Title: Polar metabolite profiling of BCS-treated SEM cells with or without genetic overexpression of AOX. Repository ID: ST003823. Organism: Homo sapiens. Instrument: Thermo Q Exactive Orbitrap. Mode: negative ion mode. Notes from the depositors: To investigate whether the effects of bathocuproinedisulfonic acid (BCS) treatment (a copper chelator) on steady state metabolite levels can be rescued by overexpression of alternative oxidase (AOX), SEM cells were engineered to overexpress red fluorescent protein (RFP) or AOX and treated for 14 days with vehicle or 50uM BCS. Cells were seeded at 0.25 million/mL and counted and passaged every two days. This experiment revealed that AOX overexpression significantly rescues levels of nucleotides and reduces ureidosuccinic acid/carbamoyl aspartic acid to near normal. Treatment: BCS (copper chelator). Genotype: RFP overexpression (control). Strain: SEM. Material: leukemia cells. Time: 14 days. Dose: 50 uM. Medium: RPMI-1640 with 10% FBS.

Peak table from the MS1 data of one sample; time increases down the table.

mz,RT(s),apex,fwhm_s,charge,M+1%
186.953,579,7.2e4,12,-,-
215.052,579,7.1e4,7,-,-
229.144,579,7.0e4,4,-,-
294.083,580,7.2e4,11,-,-
112.988,580,8.8e5,6,-,-
157.087,580,2.6e5,173,-,-
329.112,580,2.2e5,6,1,5
174.963,580,1.8e5,6,-,-
320.063,580,1.4e5,18,1,7
173.082,580,1.1e5,166,-,-
155.108,580,8.8e4,10,-,-
199.134,580,8.6e4,33,-,-
175.044,582,2.8e5,10,-,-
74.991,582,2.4e5,176,-,-
534.122,582,2.4e5,7,-,-
114.020,582,1.5e5,25,-,-
358.091,582,1.3e5,4,-,-
261.073,582,1.1e5,12,-,-
131.071,582,9.2e4,19,-,-
129.030,582,9.1e4,24,-,-
350.073,582,8.3e4,9,-,-
159.103,582,8.1e4,25,-,-
167.036,582,7.4e4,15,-,-
112.040,582,6.6e4,13,-,-
505.143,582,6.4e4,4,-,-
88.012,582,6.2e4,6,-,-
130.051,583,2.6e5,12,-,-
166.054,583,2.0e5,87,-,-
175.088,583,1.5e5,6,-,-
166.015,583,1.1e5,89,-,-
88.040,583,1.1e5,15,-,-
133.087,583,8.7e4,24,-,-
99.045,583,7.3e4,18,-,-
228.205,583,6.6e4,6,-,-
154.027,585,1.1e6,13,-,-
134.047,585,2.5e5,13,-,-
337.094,585,1.4e5,7,-,-
218.035,585,1.3e5,13,-,-
118.041,585,1.1e5,169,-,-
177.092,585,1.0e5,45,-,-
131.083,585,1.0e5,7,-,-
95.962,585,9.6e4,15,-,-
116.080,585,6.3e4,16,-,-
364.991,586,7.8e5,3,1,17
570.998,586,2.3e5,4,-,-
260.992,586,1.9e5,3,-,-
578.032,586,1.4e5,4,-,-
276.987,586,1.2e5,4,-,-
350.976,586,1.1e5,3,-,-
229.987,586,8.7e4,6,-,-
274.000,586,6.3e4,4,-,-
115.076,586,8.5e5,60,-,-
168.043,586,8.0e5,12,-,-
435.078,586,7.6e5,15,1,21
78.959,586,5.1e5,19,-,-
87.045,586,3.9e5,325,-,-
122.985,586,3.4e5,13,-,-
550.117,586,1.7e5,10,-,-
250.144,586,1.1e5,31,-,-
135.045,586,8.6e4,24,-,-
187.061,586,7.7e4,13,-,-
157.014,586,7.6e4,12,-,-
197.974,586,7.3e4,9,-,-
122.033,586,7.0e4,13,-,-
145.087,586,6.6e4,6,-,-
733.186,586,6.2e4,7,-,-
392.096,586,6.1e4,22,-,-
174.088,586,6.0e4,6,-,-
153.092,586,5.9e4,12,-,-
132.030,588,9.2e5,10,1,5
152.012,588,2.1e5,13,-,-
242.080,588,1.9e5,10,-,-
280.035,588,1.8e5,9,-,-
98.025,588,1.6e5,133,-,-
374.086,588,1.5e5,15,-,-
158.127,588,1.5e5,170,-,-
159.066,588,1.4e5,98,-,-
185.969,588,1.2e5,24,-,-
228.064,588,1.1e5,7,-,-
184.038,588,8.1e4,10,-,-
125.097,588,6.2e4,7,-,-
364.991,589,1.2e6,3,-,-
426.937,589,3.2e5,3,-,-
172.958,589,1.9e5,9,-,-
276.987,589,1.5e5,3,-,-
300.049,589,1.0e5,9,-,-
381.048,589,9.4e4,3,-,-
191.028,589,7.3e4,7,-,-
213.150,589,7.2e4,15,-,-
234.158,589,7.0e4,4,-,-
568.130,589,6.8e4,12,-,-
303.045,589,6.7e4,13,-,-
321.001,589,6.3e4,10,-,-
295.885,589,6.1e4,4,-,-
185.987,589,5.9e4,9,-,-
686.125,591,5.1e5,9,1,30
689.128,591,1.0e5,8,1,19
153.990,591,9.0e4,10,-,-
141.092,591,8.2e4,42,-,-
113.035,591,6.2e4,12,-,-
259.984,592,7.2e5,3,-,-
123.999,592,7.2e5,54,-,-
359.043,592,5.4e5,6,-,-
426.937,592,4.8e5,3,-,-
275.013,592,1.8e5,4,-,-
260.993,592,1.7e5,4,-,-
123.009,592,1.2e5,45,-,-
99.045,592,7.5e4,30,-,-
509.058,592,7.3e4,9,-,-
319.078,592,7.2e4,12,-,-
236.036,592,6.1e4,6,-,-
525.036,593,2.2e5,12,1,17
503.132,593,1.1e5,10,-,-
503.116,593,9.6e4,10,-,-
138.986,594,5.1e5,9,-,-
351.057,594,4.8e5,4,-,-
566.979,594,4.1e5,3,-,-
508.054,594,3.1e5,10,-,-
350.975,594,3.0e5,3,-,-
174.964,594,2.5e5,13,-,-
392.052,594,2.2e5,5,-,-
197.977,594,2.1e5,30,-,-
229.958,594,1.3e5,21,-,-
197.057,594,1.3e5,9,-,-
193.008,594,1.0e5,27,-,-
489.075,594,9.0e4,9,-,-
156.001,594,8.4e4,12,-,-
168.984,594,8.1e4,15,-,-
319.040,594,7.3e4,10,-,-
197.913,594,7.2e4,22,-,-
123.015,594,7.1e4,7,-,-
337.041,594,6.3e4,22,-,-
154.994,594,5.9e4,15,-,-
247.093,594,5.9e4,10,-,-
71.014,595,3.7e5,10,-,-
251.024,595,2.6e5,9,-,-
175.087,595,2.5e5,10,-,-
197.979,595,2.1e5,13,-,-
473.081,595,1.7e5,12,-,-
354.073,595,1.7e5,9,-,-
193.035,595,1.5e5,13,-,-
174.960,595,1.3e5,10,-,-
858.140,595,1.3e5,7,-,-
153.990,595,1.3e5,9,-,-
334.125,595,8.8e4,9,-,-
260.071,595,8.6e4,3,-,-
226.083,595,8.1e4,5,-,-
249.061,595,7.0e4,13,-,-
179.046,595,6.7e4,9,-,-
165.060,595,5.9e4,10,-,-
675.073,596,8.1e5,9,1,29
678.076,596,1.5e5,9,1,26
151.994,597,1.7e5,27,-,-
697.054,597,1.6e5,9,1,19
546.098,597,1.2e5,12,-,-
306.065,597,1.2e5,10,-,-
116.080,597,6.6e4,7,-,-
343.020,598,1.0e6,7,1,11
364.037,598,3.2e5,9,-,-
192.988,598,1.4e5,9,-,-
413.066,598,9.2e4,15,-,-
189.052,598,8.0e4,43,-,-
389.031,598,7.1e4,9,-,-
252.526,598,6.5e4,3,-,-
111.045,598,6.3e4,6,-,-
431.077,600,6.3e5,18,1,22
112.988,600,5.3e5,7,-,-
248.973,600,3.9e5,72,-,-
371.019,600,1.9e5,9,-,-
365.084,600,1.7e5,13,-,-
395.027,600,1.3e5,18,-,-
385.015,600,1.2e5,9,-,-
426.041,600,1.1e5,10,-,-
408.059,600,8.9e4,19,-,-
96.009,600,8.6e4,36,-,-
379.029,600,7.6e4,10,-,-
172.142,600,6.2e4,9,-,-
267.072,600,5.9e4,15,-,-
475.066,601,5.3e5,13,1,20
323.015,601,7.5e4,10,-,-
129.030,601,1.2e5,134,-,-
275.041,601,7.9e4,18,-,-
138.015,601,6.9e4,12,-,-
457.055,601,6.6e4,16,-,-
259.022,601,6.5e4,6,-,-
164.056,602,1.2e6,19,-,-
143.108,602,8.8e5,6,-,-
129.014,602,1.1e5,6,-,-
146.982,602,9.1e4,9,-,-
155.108,602,7.6e4,9,-,-
190.950,602,7.6e4,13,-,-
174.041,602,5.9e4,17,-,-
584.125,604,1.2e5,13,-,-
382.080,604,1.1e5,10,-,-
566.114,604,1.0e5,15,-,-
89.024,604,1.1e6,118,-,-
390.036,604,8.4e5,16,-,-
83.014,604,7.7e5,27,-,-
71.014,604,5.6e5,7,-,-
127.999,604,2.1e5,45,-,-
